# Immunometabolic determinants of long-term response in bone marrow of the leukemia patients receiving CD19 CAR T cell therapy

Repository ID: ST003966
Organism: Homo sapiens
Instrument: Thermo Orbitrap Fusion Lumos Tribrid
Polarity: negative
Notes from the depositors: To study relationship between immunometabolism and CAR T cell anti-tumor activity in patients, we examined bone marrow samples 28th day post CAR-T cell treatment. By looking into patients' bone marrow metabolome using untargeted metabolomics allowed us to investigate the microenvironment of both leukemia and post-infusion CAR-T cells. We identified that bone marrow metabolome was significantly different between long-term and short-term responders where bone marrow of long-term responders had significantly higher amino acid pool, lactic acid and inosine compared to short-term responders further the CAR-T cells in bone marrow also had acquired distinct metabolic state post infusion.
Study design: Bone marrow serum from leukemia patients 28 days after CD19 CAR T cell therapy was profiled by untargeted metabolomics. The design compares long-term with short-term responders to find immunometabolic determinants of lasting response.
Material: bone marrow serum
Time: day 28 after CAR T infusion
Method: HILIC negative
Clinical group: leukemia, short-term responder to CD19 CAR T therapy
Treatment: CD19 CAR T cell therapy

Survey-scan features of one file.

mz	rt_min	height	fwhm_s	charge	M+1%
277.1443	2.40	1.5e5	20	-	-
303.1603	2.40	1.4e5	13	-	-
241.1809	2.40	1.2e5	15	-	-
97.0659	2.40	9.7e4	9	-	-
237.0616	2.41	3.7e5	18	-	-
86.0247	2.41	2.7e5	16	-	-
294.6195	2.41	2.6e5	10	-	-
254.1480	2.41	1.6e5	13	-	-
134.0611	2.41	1.2e5	15	-	-
223.0825	2.41	1.2e5	19	-	-
351.2187	2.41	1.2e5	14	-	-
397.1690	2.41	1.1e5	7	-	-
203.0827	2.41	8.7e4	3	-	-
157.1233	2.41	8.4e4	7	-	-
177.0405	2.42	1.2e6	17	-	-
146.0459	2.42	2.5e5	14	-	-
445.3173	2.42	2.2e5	8	-	-
114.0278	2.42	1.9e5	14	-	-
226.0573	2.42	1.8e5	12	-	-
127.0400	2.42	1.6e5	17	-	-
207.0510	2.42	1.6e5	44	-	-
178.0509	2.42	1.6e5	14	-	-
142.9821	2.42	1.3e5	12	-	-
417.2862	2.42	1.2e5	6	-	-
203.1290	2.42	1.0e5	11	-	-
349.2022	2.42	1.0e5	8	-	-
225.0787	2.42	9.5e4	2	-	-
315.1814	2.42	8.6e4	3	-	-
170.0824	2.42	8.5e4	6	-	-
113.9943	2.42	8.2e4	16	-	-
142.9441	2.42	8.0e4	17	-	-
273.1344	2.42	7.2e4	4	-	-
149.0455	2.43	8.7e5	57	-	-
117.0192	2.43	5.1e5	17	-	-
165.0193	2.43	5.1e5	13	-	-
253.1347	2.43	4.7e5	26	1	22
472.2299	2.43	3.0e5	21	-	-
175.0513	2.43	1.7e5	17	-	-
114.9363	2.43	1.2e5	120	-	-
224.0930	2.43	1.1e5	3	-	-
447.3121	2.43	1.1e5	11	-	-
332.1336	2.43	1.1e5	15	-	-
299.0751	2.43	1.0e5	24	-	-
201.1132	2.44	2.3e5	29	-	-
297.1246	2.44	1.4e5	25	-	-
615.8504	2.44	9.1e4	8	-	-
113.0608	2.44	8.2e4	5	-	-
102.0278	2.44	7.1e4	4	-	-
232.0592	2.45	7.8e5	25	-	-
112.0153	2.45	6.5e5	9	-	-
300.1354	2.45	5.2e5	18	-	-
224.5749	2.45	3.2e5	8	2	28
284.2231	2.45	1.8e5	17	-	-
71.0502	2.45	1.8e5	15	-	-
323.1867	2.45	1.1e5	17	-	-
239.0783	2.45	1.1e5	7	-	-
260.0563	2.45	1.1e5	17	-	-
164.0024	2.45	1.0e5	13	-	-
313.1196	2.45	7.9e4	8	-	-
447.1348	2.45	7.5e4	5	-	-
226.0674	2.46	6.1e5	27	-	-
164.0434	2.46	2.8e5	33	-	-
484.7359	2.46	2.2e5	17	-	-
79.9573	2.46	1.6e5	8	-	-
247.1189	2.46	9.9e4	7	-	-
295.2278	2.46	9.8e4	7	-	-
226.7609	2.46	8.0e4	17	-	-
93.0346	2.46	7.9e4	5	-	-
191.0559	2.46	7.5e4	3	-	-
92.0587	2.46	7.5e4	4	-	-
139.0150	2.46	7.4e4	3	-	-
331.1301	2.47	5.4e5	19	-	-
163.0401	2.47	2.5e5	13	-	-
227.0671	2.47	1.8e5	17	-	-
345.9999	2.47	9.1e4	10	-	-
191.0198	2.47	9.0e4	22	-	-
486.2464	2.47	8.3e4	5	-	-
202.0510	2.48	6.2e5	30	-	-
329.1971	2.48	1.9e5	28	-	-
138.9707	2.48	1.0e5	32	-	-
98.9491	2.48	7.0e4	22	-	-
261.0744	2.49	7.1e5	10	1	11
277.0929	2.49	3.3e5	8	-	-
151.1128	2.49	1.9e5	16	-	-
171.8477	2.49	1.4e5	22	-	-
321.0955	2.49	9.6e4	6	-	-
361.2054	2.49	8.8e4	17	-	-
604.3609	2.49	7.5e4	16	-	-
80.9196	2.50	4.1e5	15	-	-
197.0221	2.50	2.4e5	14	-	-
151.0612	2.50	1.1e5	11	-	-
158.9501	2.51	5.0e5	6	-	-
115.9445	2.51	2.6e5	16	-	-
153.9440	2.51	9.5e4	35	-	-
238.8767	2.51	9.0e4	6	-	-
135.9710	2.51	8.4e4	59	-	-
293.0768	2.51	8.1e4	4	-	-
197.0432	2.52	2.4e5	7	-	-
176.8497	2.52	2.0e5	12	-	-
239.1065	2.52	1.5e5	15	-	-
293.0879	2.53	3.6e5	9	-	-
309.8974	2.53	2.7e5	13	-	-
116.0099	2.53	2.6e5	84	-	-
283.9995	2.53	1.4e5	9	-	-
182.8404	2.53	1.4e5	11	-	-
80.9223	2.53	1.0e5	14	-	-
78.9241	2.53	1.0e5	6	-	-
243.9649	2.53	9.8e4	9	-	-
241.9671	2.53	9.7e4	11	-	-
224.0415	2.53	7.1e4	6	-	-
307.8996	2.53	2.7e5	12	-	-
373.1021	2.53	2.6e5	13	-	-
413.2912	2.53	1.6e5	21	-	-
275.0159	2.53	1.1e5	7	-	-
216.8538	2.53	8.6e4	9	-	-
158.9350	2.53	7.2e4	10	-	-
449.1315	2.54	6.9e5	8	1	27
179.8443	2.54	5.0e5	10	1	12
169.8496	2.54	3.5e5	25	-	-
271.9775	2.54	3.2e5	14	-	-
224.7628	2.54	2.7e5	21	-	-
375.1001	2.54	2.4e5	15	1	23
274.0246	2.54	2.2e5	8	2	40
220.7670	2.54	1.7e5	20	-	-
276.0148	2.54	1.3e5	5	-	-
253.0693	2.54	9.8e4	5	-	-
610.3735	2.54	9.6e4	7	-	-
308.9916	2.54	7.9e4	9	-	-
222.7650	2.55	3.7e5	22	-	-
182.8249	2.55	1.7e5	7	-	-
243.7655	2.55	1.1e5	13	-	-
576.2505	2.55	1.1e5	10	-	-
295.0282	2.55	1.0e5	10	-	-
303.6813	2.55	9.7e4	10	-	-
241.9752	2.55	9.4e4	8	-	-
180.8467	2.55	8.7e4	10	-	-
319.0049	2.55	8.6e4	10	-	-
184.8230	2.55	8.6e4	6	-	-
306.9937	2.55	8.2e4	9	-	-
301.6832	2.55	7.5e4	10	-	-
218.9462	2.55	7.2e4	6	-	-
167.8515	2.56	2.4e5	24	-	-
451.1470	2.56	1.2e5	13	-	-
160.8430	2.56	9.3e4	6	-	-
259.9679	2.56	7.7e4	13	-	-
256.9667	2.57	9.5e5	13	1	8
180.8271	2.57	9.7e4	7	-	-
161.9136	2.57	8.2e4	13	-	-
212.9109	2.57	7.0e4	17	-	-
574.2523	2.58	1.2e5	10	-	-
226.9561	2.60	7.4e4	10	-	-
273.9755	2.62	3.1e5	14	-	-
275.0322	2.62	8.7e4	10	-	-
321.0029	2.63	7.6e4	11	-	-
242.1479	2.63	7.3e4	13	-	-
194.9059	2.64	9.3e4	10	-	-
239.0784	2.65	1.6e5	11	-	-
181.0506	2.66	7.6e4	10	-	-
125.0244	2.66	7.3e4	9	-	-
241.1445	2.67	5.0e5	22	-	-
137.0356	2.68	1.2e5	26	-	-
263.9498	2.69	1.1e5	12	-	-
178.2967	2.70	8.8e4	5	-	-
208.0615	2.73	1.1e5	12	-	-
178.8152	2.73	8.7e4	10	-	-
290.9688	2.74	8.6e4	10	-	-
94.9950	2.74	7.7e4	187	-	-
215.0141	2.75	2.6e5	20	-	-
228.0281	2.75	1.3e5	19	-	-
137.0949	2.76	2.3e5	34	-	-
407.1691	2.76	9.3e4	53	-	-
203.1288	2.76	7.7e4	21	-	-
213.0171	2.77	8.0e5	19	-	-
151.9482	2.77	8.0e5	68	-	-
241.1082	2.77	7.4e4	45	-	-
287.9841	2.77	7.0e4	8	-	-
471.2238	2.77	7.0e4	30	-	-
471.2426	2.78	3.2e5	17	1	29
71.0138	2.80	3.6e5	61	-	-
195.0874	2.80	1.2e5	15	-	-
309.1192	2.80	9.1e4	26	-	-
255.0474	2.80	8.4e4	18	-	-
345.9999	2.80	7.9e4	24	-	-
288.0185	2.80	7.6e4	80	-	-
113.0267	2.80	7.6e4	34	-	-
116.9325	2.81	1.6e5	7	-	-
113.0279	2.81	7.7e4	33	-	-
140.0101	2.82	2.3e5	13	-	-
97.0043	2.82	7.2e4	15	-	-
135.0663	2.83	1.8e5	14	-	-
180.0302	2.84	2.0e5	34	-	-
85.0295	2.85	8.1e5	58	1	5
99.0451	2.85	3.2e5	22	-	-
146.0247	2.85	2.1e5	115	-	-
197.0680	2.87	2.8e5	37	-	-
145.0505	2.87	8.0e4	20	-	-
178.0438	2.89	8.2e4	30	-	-
201.9575	2.90	5.6e5	172	-	-
87.0451	2.90	3.9e5	32	-	-
245.1394	2.95	7.3e4	60	-	-
151.0401	2.96	6.1e5	35	1	10
154.0986	2.96	1.5e5	78	-	-
249.1860	2.96	9.2e4	61	-	-
287.9755	2.97	1.3e5	8	-	-
107.0502	3.00	1.3e5	17	-	-
103.9567	3.08	8.0e4	62	-	-
306.0443	3.11	8.5e4	31	-	-
165.0557	3.15	6.7e5	25	1	11
279.0722	3.15	1.2e5	44	-	-
140.0465	3.16	7.1e4	14	-	-
226.1449	3.17	7.0e4	85	-	-
294.0829	3.19	8.0e4	26	-	-
257.9837	3.19	7.6e4	55	-	-
147.9465	3.20	1.6e5	76	-	-
292.1918	3.20	1.0e5	83	-	-
179.0381	3.27	1.7e5	8	-	-
149.9447	3.32	7.9e4	76	-	-
116.0434	3.33	1.2e5	51	-	-
742.5412	3.33	8.4e4	14	1	47
269.9837	3.34	2.2e5	24	-	-
415.1151	3.34	1.2e5	26	-	-
283.9995	3.38	9.6e4	20	-	-
145.0506	3.38	9.3e4	40	-	-
227.1289	3.39	1.9e5	47	-	-
255.1140	3.40	2.2e5	23	1	21
138.0560	3.41	5.2e5	22	-	-
790.5614	3.41	1.4e5	15	1	58
257.0779	3.42	6.8e5	17	1	12
267.1085	3.42	8.4e4	16	-	-
182.0459	3.45	8.9e4	25	-	-
293.0548	3.46	7.9e4	13	-	-
185.0222	3.49	7.6e4	15	-	-
281.0892	3.49	7.3e4	15	-	-
138.9875	3.51	7.2e4	33	-	-
213.1132	3.52	2.8e5	24	-	-
290.1761	3.53	8.6e4	82	-	-
225.0630	3.54	2.1e5	17	-	-
173.0819	3.54	7.9e4	46	-	-
762.5096	3.55	1.2e5	9	-	-
178.2975	3.56	8.7e4	8	-	-
761.5822	3.56	8.1e4	30	-	-
99.0088	3.57	4.4e5	20	-	-
225.1132	3.58	9.6e4	30	-	-
341.1104	3.58	7.6e4	13	-	-
137.0356	3.60	7.3e4	24	-	-
498.2900	3.62	1.4e5	34	-	-
738.5094	3.63	1.1e5	12	1	44
160.9356	3.64	1.1e6	32	-	-
407.2806	3.64	8.8e5	21	1	25
158.9431	3.64	1.6e5	39	-	-
159.0299	3.64	9.3e4	35	-	-
759.5670	3.64	7.5e4	26	-	-
246.5766	3.65	2.0e5	29	-	-
158.9118	3.67	1.1e5	126	-	-
219.0775	3.67	1.0e5	34	-	-
124.0403	3.67	2.4e5	19	-	-
134.0472	3.67	1.3e5	19	-	-
285.8879	3.67	7.7e4	21	-	-
263.9399	3.68	1.6e5	35	-	-
161.9356	3.68	1.3e5	32	-	-
365.2675	3.68	8.8e4	26	-	-
122.9757	3.69	6.5e5	174	-	-
213.0171	3.69	5.2e5	32	-	-
179.0382	3.70	2.5e5	39	-	-
605.4073	3.70	1.0e5	10	-	-
87.0108	3.70	7.5e4	9	-	-
246.0750	3.71	8.0e5	30	-	-
290.9688	3.71	1.3e5	29	-	-
604.3627	3.71	7.7e4	29	-	-
196.9943	3.72	8.4e4	30	-	-
223.0823	3.73	9.7e4	28	-	-
142.0203	3.73	9.6e4	36	-	-
341.1959	3.73	8.7e4	37	-	-
247.0727	3.73	8.3e4	26	-	-
356.1713	3.75	7.2e4	30	-	-
123.9020	3.76	1.6e5	77	-	-
102.0097	3.77	3.5e5	2	-	-
93.0094	3.77	2.5e5	2	-	-
133.0506	3.77	1.1e5	23	-	-
238.9129	3.79	1.1e5	24	-	-
474.9645	3.79	1.0e5	82	-	-
136.8917	3.79	9.4e4	29	-	-
204.0871	3.79	9.2e4	20	-	-
194.9058	3.80	2.1e5	7	-	-
291.9887	3.81	1.6e5	95	-	-
240.0362	3.81	1.5e5	28	-	-
300.1321	3.81	8.3e4	27	-	-
480.3100	3.82	8.1e5	32	1	28
582.3784	3.82	5.9e5	35	-	-
295.1034	3.82	2.3e5	25	-	-
215.0142	3.82	2.1e5	31	-	-
158.9450	3.82	2.1e5	78	-	-
189.1132	3.82	2.0e5	15	-	-
199.0588	3.82	1.9e5	20	-	-
508.3412	3.82	1.7e5	31	1	29
313.1646	3.82	1.7e5	50	-	-
286.0150	3.82	1.7e5	23	-	-
263.9498	3.82	1.5e5	28	-	-
530.3023	3.82	1.5e5	22	-	-
579.3505	3.82	1.4e5	31	-	-
556.3530	3.82	1.4e5	33	-	-
355.1663	3.82	1.3e5	25	-	-
416.1567	3.82	1.1e5	21	-	-
524.2787	3.82	1.0e5	31	-	-
281.0515	3.82	9.0e4	22	-	-
297.1704	3.82	8.4e4	27	-	-
552.3314	3.82	8.2e4	29	-	-
209.0667	3.82	8.2e4	18	-	-
200.1292	3.82	8.1e4	13	-	-
216.8537	3.82	7.2e4	29	-	-
163.0612	3.83	1.4e5	25	-	-
506.3255	3.83	1.2e5	32	-	-
428.0511	3.83	1.1e5	25	-	-
156.9909	3.83	7.8e4	39	-	-
121.0777	3.84	1.0e5	55	-	-
375.1791	3.84	7.6e4	32	-	-
313.1195	3.85	2.4e5	13	-	-
602.3476	3.85	1.4e5	30	1	46
103.0037	3.86	3.4e5	54	-	-
581.3662	3.86	1.4e5	35	-	-
486.9691	3.86	1.1e5	28	-	-
158.9467	3.86	1.1e5	48	-	-
612.3889	3.86	7.8e4	19	-	-
598.3375	3.86	7.2e4	20	-	-
129.0193	3.86	5.6e5	39	-	-
75.0087	3.86	4.1e5	55	-	-
165.0768	3.87	1.9e5	18	-	-
714.5092	3.87	7.6e4	11	-	-
239.0597	3.88	3.2e5	110	-	-
179.0348	3.90	9.8e4	35	-	-
215.0020	3.91	3.9e5	60	-	-
169.0118	3.92	9.9e4	12	-	-
255.0371	3.93	1.2e5	14	-	-
152.0333	3.98	1.3e5	11	-	-
277.0190	3.98	8.4e4	9	-	-
382.0083	3.99	7.6e4	9	-	-
151.0373	4.00	7.5e5	16	-	-
151.0126	4.00	2.9e5	6	-	-
173.0081	4.00	1.7e5	13	-	-
296.0994	4.00	1.2e5	11	-	-
274.1175	4.00	9.1e4	7	-	-
153.0410	4.00	7.1e4	5	-	-
191.0198	4.01	4.1e5	45	-	-
151.0414	4.01	3.6e5	5	-	-
291.0712	4.01	1.9e5	13	-	-
327.1909	4.01	7.7e4	49	-	-
341.0156	4.02	2.5e5	15	-	-
152.0371	4.02	1.0e5	4	-	-
464.2056	4.02	8.2e4	14	-	-
505.1947	4.03	3.9e5	18	1	29
121.0506	4.03	3.1e5	6	-	-
212.0023	4.03	2.0e5	49	-	-
114.9899	4.03	7.6e4	25	-	-
319.9855	4.04	1.1e6	20	1	13
578.0892	4.04	1.8e5	18	1	35
178.2972	4.04	1.4e5	5	-	-
491.2338	4.04	1.2e5	17	-	-
672.3758	4.04	7.7e4	15	-	-
329.0742	4.04	7.5e4	17	-	-
252.9497	4.04	7.4e4	13	-	-
151.0394	4.05	5.7e5	7	-	-
233.0293	4.05	4.9e5	20	-	-
646.3600	4.05	3.8e5	18	1	34
477.2182	4.05	2.4e5	17	1	30
378.0123	4.05	1.0e5	19	-	-
364.9815	4.05	7.8e4	18	-	-
290.9440	4.06	2.8e5	17	-	-
152.0344	4.06	2.7e5	10	-	-
151.2813	4.06	1.6e5	11	-	-
449.1867	4.06	1.2e5	17	-	-
674.3909	4.06	1.1e5	16	-	-
272.0273	4.06	1.0e5	21	-	-
153.0387	4.06	9.7e4	9	-	-
83.0251	4.06	7.0e4	7	-	-
236.0038	4.07	4.2e5	18	-	-
269.0891	4.08	3.6e5	17	1	14
118.0145	4.08	8.5e4	57	-	-
150.7706	4.09	1.7e5	5	-	-
166.9937	4.09	8.3e4	118	-	-
187.0028	4.10	1.6e5	22	-	-
150.0189	4.10	7.1e4	18	-	-
108.0203	4.11	6.0e5	16	-	-
184.9870	4.11	9.8e4	23	-	-
303.0687	4.13	2.6e5	17	-	-
208.9847	4.13	2.6e5	18	-	-
305.0646	4.13	2.3e5	14	-	-
210.9817	4.13	8.8e4	19	-	-
463.2026	4.14	3.1e5	17	-	-
150.7727	4.14	1.9e5	12	-	-
248.9570	4.14	1.4e5	17	-	-
151.2832	4.14	1.0e5	4	-	-
670.3602	4.14	8.9e4	16	-	-
395.0959	4.15	1.2e6	13	1	16
417.0782	4.15	1.4e5	15	-	-
149.0528	4.15	1.1e5	9	-	-
262.0275	4.15	9.9e4	13	-	-
419.8740	4.15	7.0e4	19	-	-
136.9992	4.16	7.7e4	16	-	-
207.0160	4.17	1.2e5	31	-	-
153.0401	4.18	7.9e4	8	-	-
